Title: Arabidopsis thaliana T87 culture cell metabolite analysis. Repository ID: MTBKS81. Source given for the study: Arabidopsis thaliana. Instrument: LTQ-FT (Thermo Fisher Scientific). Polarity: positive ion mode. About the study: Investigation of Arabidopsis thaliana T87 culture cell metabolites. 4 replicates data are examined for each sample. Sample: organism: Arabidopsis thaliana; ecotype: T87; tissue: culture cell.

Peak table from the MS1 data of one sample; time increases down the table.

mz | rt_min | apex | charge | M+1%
238.092 | 9.95 | 3.0e4 | - | -
407.048 | 9.96 | 1.0e4 | - | -
692.076 | 9.98 | 1.9e4 | - | -
404.028 | 9.98 | 7.1e3 | - | -
404.035 | 9.99 | 4.1e4 | - | -
408.047 | 9.99 | 2.2e4 | - | -
234.061 | 9.99 | 1.8e4 | - | -
252.217 | 9.99 | 1.4e4 | - | -
616.039 | 9.99 | 1.3e4 | - | -
500.550 | 10.02 | 2.3e4 | - | -
621.054 | 10.02 | 1.8e4 | - | -
808.067 | 10.04 | 1.7e4 | - | -
631.008 | 10.05 | 2.9e4 | - | -
238.092 | 10.05 | 2.5e4 | - | -
266.232 | 10.05 | 1.5e4 | - | -
250.209 | 10.05 | 8.3e3 | - | -
211.064 | 10.13 | 7.6e3 | - | -
238.092 | 10.15 | 2.6e4 | - | -
438.981 | 10.15 | 1.9e4 | - | -
234.061 | 10.16 | 1.1e4 | - | -
616.041 | 10.21 | 9.9e3 | - | -
500.109 | 10.25 | 2.3e4 | - | -
424.021 | 10.33 | 1.4e4 | - | -
308.021 | 10.34 | 1.1e4 | - | -
203.520 | 10.34 | 8.0e3 | - | -
238.092 | 10.36 | 3.1e4 | - | -
500.049 | 10.39 | 4.7e4 | - | -
385.062 | 10.39 | 2.8e4 | - | -
234.060 | 10.39 | 1.9e4 | - | -
404.537 | 10.39 | 1.4e4 | - | -
692.076 | 10.44 | 2.0e4 | - | -
256.043 | 10.44 | 1.2e4 | - | -
407.048 | 10.44 | 1.1e4 | - | -
409.020 | 10.48 | 2.0e4 | - | -
404.025 | 10.48 | 6.1e3 | - | -
596.564 | 10.50 | 1.8e4 | - | -
234.061 | 10.54 | 2.6e4 | - | -
203.521 | 10.54 | 9.4e3 | - | -
215.017 | 10.54 | 9.3e3 | - | -
408.047 | 10.56 | 1.6e4 | - | -
295.267 | 10.57 | 1.2e4 | - | -
437.973 | 10.59 | 2.6e4 | - | -
500.550 | 10.59 | 2.6e4 | - | -
402.082 | 10.59 | 1.1e4 | - | -
203.522 | 10.59 | 8.5e3 | - | -
385.062 | 10.60 | 1.8e4 | - | -
786.143 | 10.60 | 1.6e4 | - | -
424.021 | 10.60 | 1.5e4 | - | -
692.577 | 10.60 | 1.3e4 | - | -
211.064 | 10.60 | 7.9e3 | - | -
201.043 | 10.63 | 5.9e3 | - | -
215.016 | 10.65 | 3.4e4 | - | -
308.021 | 10.65 | 1.6e4 | - | -
403.532 | 10.65 | 6.3e3 | - | -
423.010 | 10.67 | 1.5e4 | - | -
596.063 | 10.68 | 4.3e4 | - | -
429.026 | 10.68 | 6.9e3 | - | -
1170.199 | 10.70 | 1.1e4 | - | -
308.023 | 10.70 | 6.5e3 | - | -
807.035 | 10.73 | 1.1e4 | - | -
500.039 | 10.73 | 7.1e3 | - | -
203.522 | 10.74 | 5.6e3 | - | -
808.067 | 10.76 | 2.2e4 | - | -
210.065 | 10.76 | 5.3e3 | - | -
252.217 | 10.79 | 1.5e4 | - | -
791.085 | 10.79 | 6.5e3 | - | -
438.981 | 10.82 | 1.4e4 | - | -
295.267 | 10.82 | 1.4e4 | - | -
616.039 | 10.82 | 1.1e4 | - | -
360.150 | 10.84 | 1.2e4 | - | -
407.030 | 10.84 | 4.7e3 | - | -
256.043 | 10.85 | 8.2e3 | - | -
207.159 | 10.91 | 5.0e3 | - | -
308.021 | 10.93 | 1.2e4 | - | -
252.217 | 10.94 | 1.6e4 | - | -
789.052 | 10.97 | 8.5e3 | - | -
238.092 | 10.99 | 1.3e4 | - | -
249.206 | 11.01 | 3.8e4 | - | -
807.036 | 11.01 | 8.2e3 | - | -
215.017 | 11.02 | 2.1e4 | - | -
807.080 | 11.02 | 5.9e3 | - | -
266.232 | 11.04 | 1.9e4 | - | -
308.021 | 11.04 | 1.0e4 | - | -
256.042 | 11.04 | 9.6e3 | - | -
407.037 | 11.07 | 2.2e4 | - | -
203.520 | 11.07 | 6.7e3 | - | -
596.564 | 11.10 | 2.3e4 | - | -
234.061 | 11.11 | 3.0e4 | - | -
234.059 | 11.13 | 8.2e3 | - | -
385.062 | 11.14 | 3.7e4 | - | -
786.142 | 11.14 | 2.0e4 | - | -
1170.196 | 11.14 | 1.6e4 | - | -
223.462 | 11.14 | 1.0e4 | - | -
201.043 | 11.14 | 7.9e3 | - | -
203.522 | 11.14 | 6.9e3 | - | -
596.063 | 11.16 | 4.5e4 | - | -
238.092 | 11.16 | 3.6e4 | - | -
234.060 | 11.16 | 3.6e4 | - | -
692.076 | 11.16 | 2.0e4 | - | -
230.991 | 11.17 | 2.6e4 | - | -
423.022 | 11.17 | 8.4e3 | - | -
404.035 | 11.19 | 3.9e4 | - | -
210.059 | 11.19 | 3.1e4 | - | -
769.116 | 11.22 | 2.0e4 | - | -
402.082 | 11.22 | 1.6e4 | - | -
423.010 | 11.22 | 1.3e4 | - | -
215.016 | 11.24 | 3.4e4 | - | -
385.055 | 11.24 | 9.8e3 | - | -
409.020 | 11.25 | 2.1e4 | - | -
631.009 | 11.25 | 1.6e4 | - | -
500.049 | 11.27 | 5.5e4 | - | -
223.464 | 11.28 | 1.1e4 | - | -
211.064 | 11.28 | 1.1e4 | - | -
407.048 | 11.28 | 1.0e4 | - | -
599.058 | 11.30 | 1.4e4 | - | -
616.039 | 11.33 | 8.5e3 | - | -
215.017 | 11.36 | 2.5e4 | - | -
391.285 | 11.36 | 1.2e4 | - | -
252.216 | 11.36 | 1.1e4 | - | -
807.035 | 11.37 | 5.2e3 | - | -
808.067 | 11.39 | 1.6e4 | - | -
295.267 | 11.40 | 1.3e4 | - | -
621.053 | 11.40 | 1.2e4 | - | -
234.062 | 11.42 | 5.9e3 | - | -
210.061 | 11.45 | 1.5e4 | - | -
407.037 | 11.45 | 5.5e3 | - | -
789.053 | 11.47 | 1.4e4 | - | -
597.025 | 11.51 | 1.0e4 | - | -
215.017 | 11.53 | 5.1e3 | - | -
270.096 | 11.54 | 5.2e3 | - | -
210.061 | 11.59 | 5.6e3 | - | -
207.159 | 11.66 | 5.5e3 | - | -
230.990 | 11.66 | 4.9e3 | - | -
249.206 | 11.69 | 3.7e4 | - | -
224.185 | 11.72 | 4.8e3 | - | -
295.267 | 11.73 | 1.4e4 | - | -
271.188 | 11.75 | 7.1e3 | - | -
332.130 | 11.77 | 1.0e4 | - | -
332.134 | 11.78 | 4.8e4 | 1 | 16
436.343 | 11.81 | 9.0e3 | - | -
391.285 | 11.81 | 8.6e3 | - | -
207.159 | 11.81 | 4.4e3 | - | -
266.232 | 11.84 | 2.0e4 | - | -
249.206 | 11.99 | 3.2e4 | - | -
307.080 | 12.00 | 4.0e4 | 2 | 36
635.142 | 12.00 | 2.7e4 | - | -
306.580 | 12.00 | 2.4e4 | - | -
651.115 | 12.00 | 1.2e4 | - | -
306.578 | 12.00 | 1.2e4 | - | -
394.607 | 12.02 | 1.1e4 | - | -
306.582 | 12.02 | 1.1e4 | - | -
306.575 | 12.02 | 7.0e3 | - | -
252.217 | 12.03 | 2.2e4 | - | -
295.267 | 12.03 | 1.6e4 | - | -
308.082 | 12.03 | 1.3e4 | - | -
294.267 | 12.03 | 5.6e3 | - | -
250.209 | 12.08 | 5.2e3 | - | -
271.187 | 12.16 | 7.7e3 | - | -
437.134 | 12.16 | 4.8e3 | - | -
295.263 | 12.16 | 3.9e3 | - | -
250.209 | 12.20 | 6.2e3 | - | -
561.004 | 12.24 | 9.7e3 | - | -
735.021 | 12.25 | 1.6e4 | - | -
241.154 | 12.28 | 6.1e3 | - | -
249.206 | 12.30 | 3.0e4 | 1 | 20
266.232 | 12.30 | 1.8e4 | - | -
385.129 | 12.33 | 1.2e4 | - | -
360.150 | 12.35 | 6.2e3 | - | -
224.185 | 12.39 | 6.2e3 | - | -
252.217 | 12.41 | 2.2e4 | - | -
437.134 | 12.42 | 3.1e4 | - | -
391.284 | 12.46 | 1.2e4 | - | -
380.301 | 12.46 | 8.0e3 | - | -
295.267 | 12.49 | 1.4e4 | - | -
207.159 | 12.49 | 6.7e3 | - | -
332.134 | 12.52 | 4.8e4 | - | -
332.131 | 12.52 | 1.1e4 | - | -
448.145 | 12.53 | 1.3e4 | - | -
266.232 | 12.55 | 1.6e4 | - | -
322.107 | 12.58 | 7.9e3 | - | -
241.154 | 12.63 | 9.9e3 | - | -
327.140 | 12.64 | 7.2e3 | - | -
241.154 | 12.68 | 8.5e3 | - | -
328.125 | 12.69 | 2.8e4 | - | -
295.267 | 12.69 | 1.1e4 | - | -
271.187 | 12.69 | 7.8e3 | - | -
249.207 | 12.77 | 1.8e4 | - | -
436.343 | 12.79 | 9.2e3 | - | -
207.159 | 12.79 | 7.0e3 | - | -
294.264 | 12.85 | 4.7e4 | - | -
266.232 | 12.85 | 1.8e4 | - | -
297.040 | 12.85 | 6.4e3 | - | -
223.461 | 12.85 | 5.6e3 | - | -
316.034 | 12.86 | 7.5e3 | - | -
250.209 | 12.88 | 5.0e3 | - | -
393.034 | 12.90 | 1.8e4 | - | -
380.301 | 12.90 | 1.4e4 | - | -
436.343 | 12.90 | 1.0e4 | - | -
316.034 | 12.93 | 7.8e3 | - | -
223.455 | 12.97 | 4.5e3 | - | -
